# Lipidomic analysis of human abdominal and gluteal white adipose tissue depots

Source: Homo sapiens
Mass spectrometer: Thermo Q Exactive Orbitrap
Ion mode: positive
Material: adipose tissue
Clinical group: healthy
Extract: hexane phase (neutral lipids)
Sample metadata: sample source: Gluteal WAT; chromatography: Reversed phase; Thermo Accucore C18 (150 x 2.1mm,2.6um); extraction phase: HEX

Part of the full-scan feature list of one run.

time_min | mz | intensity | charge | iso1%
32.74 | 408.9209 | 2.2e5 | - | -
32.74 | 748.8581 | 1.0e5 | - | -
32.79 | 612.8836 | 1.3e5 | - | -
32.79 | 292.1722 | 1.2e5 | - | -
32.79 | 816.8463 | 1.0e5 | - | -
32.83 | 272.9453 | 2.9e5 | - | -
32.83 | 476.9087 | 1.7e5 | - | -
32.83 | 340.9304 | 1.7e5 | - | -
32.83 | 578.8043 | 1.5e5 | - | -
32.83 | 550.8533 | 1.4e5 | - | -
32.83 | 714.7792 | 1.1e5 | - | -
32.83 | 646.7898 | 1.1e5 | - | -
32.83 | 252.1604 | 9.6e4 | - | -
32.83 | 618.8407 | 8.5e4 | - | -
32.88 | 374.8405 | 2.7e5 | - | -
32.88 | 442.8284 | 2.3e5 | - | -
32.88 | 510.8164 | 2.0e5 | - | -
32.88 | 254.1396 | 1.1e5 | - | -
32.88 | 482.8658 | 1.0e5 | - | -
32.88 | 664.8223 | 7.7e4 | - | -
32.88 | 647.0114 | 7.7e4 | - | -
32.88 | 682.2324 | 7.3e4 | - | -
32.88 | 620.5956 | 6.8e4 | - | -
32.88 | 629.6005 | 6.7e4 | - | -
32.88 | 647.2120 | 6.4e4 | - | -
32.88 | 708.6468 | 6.2e4 | - | -
32.88 | 385.8743 | 5.6e4 | - | -
32.88 | 638.0053 | 5.2e4 | - | -
32.88 | 556.8101 | 5.1e4 | - | -
32.92 | 306.8528 | 3.9e5 | - | -
32.92 | 284.8708 | 3.2e5 | - | -
32.92 | 346.8896 | 1.5e5 | - | -
32.92 | 414.8779 | 1.4e5 | - | -
32.92 | 492.8861 | 1.3e5 | - | -
32.92 | 426.8028 | 1.3e5 | - | -
32.92 | 566.8306 | 1.1e5 | - | -
32.92 | 560.8732 | 1.0e5 | - | -
32.92 | 634.8185 | 9.2e4 | - | -
32.92 | 420.8348 | 9.1e4 | - | -
32.92 | 448.7850 | 8.9e4 | - | -
32.92 | 630.2348 | 7.7e4 | - | -
32.92 | 699.8429 | 7.0e4 | - | -
32.92 | 691.0376 | 6.8e4 | - | -
32.92 | 586.3767 | 6.7e4 | - | -
32.92 | 673.6278 | 6.4e4 | - | -
32.92 | 571.5328 | 6.3e4 | - | -
32.92 | 488.8222 | 6.1e4 | - | -
32.92 | 702.8055 | 6.1e4 | - | -
32.92 | 717.4534 | 5.8e4 | - | -
32.92 | 637.9066 | 5.7e4 | 2 | 122
32.92 | 837.2755 | 5.6e4 | - | -
32.92 | 322.8267 | 5.6e4 | - | -
32.92 | 638.2061 | 5.6e4 | - | -
32.92 | 708.8488 | 5.0e4 | - | -
32.92 | 630.0673 | 4.8e4 | - | -
32.92 | 615.3919 | 4.0e4 | - | -
32.97 | 262.8889 | 2.3e5 | - | -
32.97 | 424.8983 | 2.0e5 | - | -
32.97 | 430.8550 | 2.0e5 | - | -
32.97 | 278.9018 | 1.6e5 | - | -
32.97 | 404.8207 | 1.4e5 | - | -
32.97 | 498.8427 | 1.4e5 | - | -
32.97 | 382.8385 | 1.2e5 | - | -
32.97 | 352.8462 | 1.2e5 | - | -
32.97 | 504.7996 | 9.6e4 | - | -
32.97 | 637.7391 | 8.2e4 | - | -
32.97 | 664.6216 | 7.7e4 | - | -
32.97 | 615.5592 | 7.7e4 | 3 | 81
32.97 | 726.4596 | 7.6e4 | - | -
32.97 | 673.4273 | 7.3e4 | - | -
32.97 | 572.7871 | 6.5e4 | - | -
32.97 | 690.8355 | 5.9e4 | - | -
32.97 | 330.8639 | 5.7e4 | - | -
32.97 | 270.9720 | 5.7e4 | - | -
32.97 | 640.7747 | 5.1e4 | - | -
32.97 | 593.8805 | 5.0e4 | - | -
32.97 | 612.8235 | 4.6e4 | - | -
32.97 | 571.7002 | 4.6e4 | - | -
32.97 | 848.2822 | 4.0e4 | - | -
32.97 | 664.4214 | 3.9e4 | - | -
32.97 | 859.2892 | 3.9e4 | - | -
33.01 | 476.8492 | 8.1e4 | - | -
33.01 | 622.8967 | 7.8e4 | - | -
33.01 | 544.8366 | 6.6e4 | - | -
33.01 | 579.0380 | 6.3e4 | - | -
33.01 | 510.7558 | 5.2e4 | - | -
33.01 | 538.8795 | 5.1e4 | - | -
33.01 | 752.8746 | 4.8e4 | - | -
33.01 | 699.6425 | 4.7e4 | - | -
33.01 | 608.0544 | 4.6e4 | 2 | 114
33.06 | 368.8235 | 2.2e5 | - | -
33.06 | 436.8115 | 1.3e5 | - | -
33.06 | 346.8415 | 1.1e5 | - | -
33.06 | 623.0639 | 8.9e4 | - | -
33.06 | 630.4020 | 7.5e4 | - | -
33.06 | 470.8925 | 7.2e4 | - | -
33.06 | 645.0768 | 6.5e4 | - | -
33.06 | 482.8056 | 5.1e4 | - | -
33.06 | 634.7586 | 3.7e4 | - | -
33.06 | 384.7975 | 3.1e4 | - | -
33.10 | 600.8838 | 8.9e4 | 3 | 74
33.10 | 420.7848 | 8.3e4 | - | -
33.10 | 615.7266 | 8.2e4 | - | -
33.10 | 408.8613 | 7.2e4 | - | -
33.10 | 659.7525 | 5.8e4 | - | -
33.10 | 628.8013 | 5.6e4 | - | -
33.10 | 691.2382 | 5.0e4 | - | -
33.10 | 378.8411 | 4.6e4 | - | -
33.10 | 666.9228 | 4.1e4 | - | -
33.10 | 656.5504 | 3.7e4 | - | -
33.15 | 402.9039 | 1.1e5 | - | -
33.15 | 601.0510 | 8.0e4 | - | -
33.15 | 498.7825 | 6.6e4 | - | -
33.15 | 752.6759 | 6.3e4 | - | -
33.15 | 566.7706 | 5.4e4 | - | -
33.15 | 414.8181 | 4.5e4 | - | -
33.15 | 606.8067 | 4.1e4 | - | -
33.15 | 667.0904 | 3.8e4 | - | -
33.15 | 768.6697 | 3.7e4 | - | -
33.15 | 310.8533 | 3.4e4 | - | -
33.20 | 398.8030 | 6.3e4 | - | -
33.20 | 717.6538 | 5.9e4 | - | -
33.20 | 538.8160 | 4.9e4 | - | -
33.20 | 279.0332 | 3.8e4 | - | -
33.20 | 690.7717 | 3.6e4 | - | -
33.20 | 376.8215 | 3.5e4 | - | -
33.20 | 341.8625 | 3.4e4 | - | -
33.20 | 279.1964 | 3.2e4 | - | -
33.24 | 430.7943 | 1.2e5 | - | -
33.24 | 300.0251 | 6.5e4 | - | -
33.24 | 338.9119 | 5.3e4 | - | -
33.24 | 326.9861 | 5.3e4 | - | -
33.24 | 313.9114 | 4.9e4 | - | -
33.24 | 381.8995 | 4.7e4 | - | -
33.24 | 400.9300 | 4.2e4 | - | -
33.28 | 334.9158 | 1.2e5 | - | -
33.28 | 532.8629 | 5.6e4 | - | -
33.28 | 743.8693 | 5.4e4 | - | -
33.28 | 659.9196 | 4.7e4 | - | -
33.28 | 456.9446 | 4.1e4 | - | -
33.28 | 357.9561 | 3.9e4 | - | -
33.28 | 417.8482 | 3.7e4 | - | -
33.33 | 761.8809 | 4.1e4 | - | -
33.33 | 266.9282 | 3.7e4 | - | -
33.33 | 558.4390 | 3.3e4 | - | -
33.33 | 644.7428 | 2.9e4 | - | -
33.38 | 403.8332 | 6.8e4 | - | -
33.38 | 644.9096 | 5.4e4 | 2 | 66
33.38 | 307.9550 | 5.1e4 | - | -
33.38 | 708.5803 | 3.7e4 | - | -
33.38 | 906.7788 | 3.3e4 | - | -
33.42 | 464.8747 | 7.7e4 | - | -
33.42 | 292.9430 | 5.2e4 | - | -
33.42 | 659.5854 | 4.2e4 | - | -
33.42 | 280.9941 | 3.6e4 | - | -
33.47 | 367.9648 | 5.8e4 | - | -
33.47 | 546.8663 | 4.1e4 | - | -
33.47 | 370.9157 | 3.7e4 | - | -
33.47 | 356.2792 | 3.2e4 | - | -
33.51 | 376.8721 | 4.3e4 | - | -
33.51 | 459.8481 | 3.9e4 | - | -
33.51 | 616.7671 | 3.3e4 | - | -
33.56 | 486.8088 | 5.0e4 | - | -
33.60 | 274.9758 | 5.5e4 | - | -
33.60 | 656.5502 | 4.0e4 | - | -
33.60 | 717.4525 | 4.0e4 | - | -
33.60 | 284.9390 | 4.0e4 | - | -
33.60 | 325.9176 | 3.6e4 | - | -
33.60 | 558.4039 | 2.9e4 | - | -
33.65 | 445.9612 | 4.0e4 | - | -
33.65 | 440.3190 | 3.5e4 | - | -
33.70 | 348.9332 | 5.3e4 | - | -
33.70 | 347.8995 | 3.7e4 | - | -
33.70 | 726.5896 | 3.6e4 | - | -
33.70 | 762.6275 | 3.1e4 | - | -
33.74 | 652.5823 | 5.0e4 | - | -
33.74 | 329.2332 | 3.7e4 | - | -
33.74 | 508.3701 | 3.1e4 | - | -
33.79 | 388.3069 | 3.8e4 | - | -
33.79 | 310.2236 | 3.6e4 | - | -
33.83 | 328.2576 | 4.2e4 | - | -
33.92 | 678.7978 | 4.1e4 | - | -
33.92 | 330.2283 | 3.5e4 | - | -
33.97 | 410.9514 | 3.8e4 | - | -
33.97 | 726.2579 | 3.7e4 | - | -
33.97 | 462.3304 | 3.6e4 | - | -
34.01 | 610.8106 | 5.5e4 | - | -
34.01 | 659.9189 | 4.6e4 | - | -
34.01 | 339.2539 | 3.0e4 | - | -
34.06 | 293.1748 | 3.3e4 | - | -
34.06 | 385.2959 | 3.3e4 | - | -
34.10 | 542.8239 | 4.6e4 | - | -
34.10 | 342.3740 | 3.3e4 | - | -
34.15 | 531.4103 | 3.4e4 | - | -
34.19 | 630.2341 | 4.2e4 | - | -
34.19 | 527.8700 | 3.8e4 | - | -
34.19 | 272.8770 | 3.4e4 | - | -
34.24 | 755.6603 | 3.2e4 | - | -
34.28 | 470.8225 | 3.4e4 | - | -
34.32 | 360.3118 | 3.3e4 | - | -
34.32 | 316.2491 | 3.3e4 | - | -
34.37 | 845.7450 | 3.1e4 | - | -
34.46 | 378.8409 | 3.6e4 | - | -
34.46 | 433.8984 | 3.3e4 | - | -
34.46 | 628.4817 | 3.1e4 | - | -
34.50 | 645.0766 | 5.1e4 | - | -
34.50 | 659.7522 | 4.3e4 | - | -
34.50 | 302.1972 | 3.5e4 | - | -
34.50 | 920.8272 | 3.5e4 | - | -
34.50 | 308.2804 | 3.4e4 | - | -
34.50 | 285.1704 | 3.3e4 | - | -
34.63 | 768.6689 | 3.5e4 | - | -
34.68 | 310.2237 | 3.5e4 | - | -
34.77 | 818.5778 | 3.2e4 | - | -
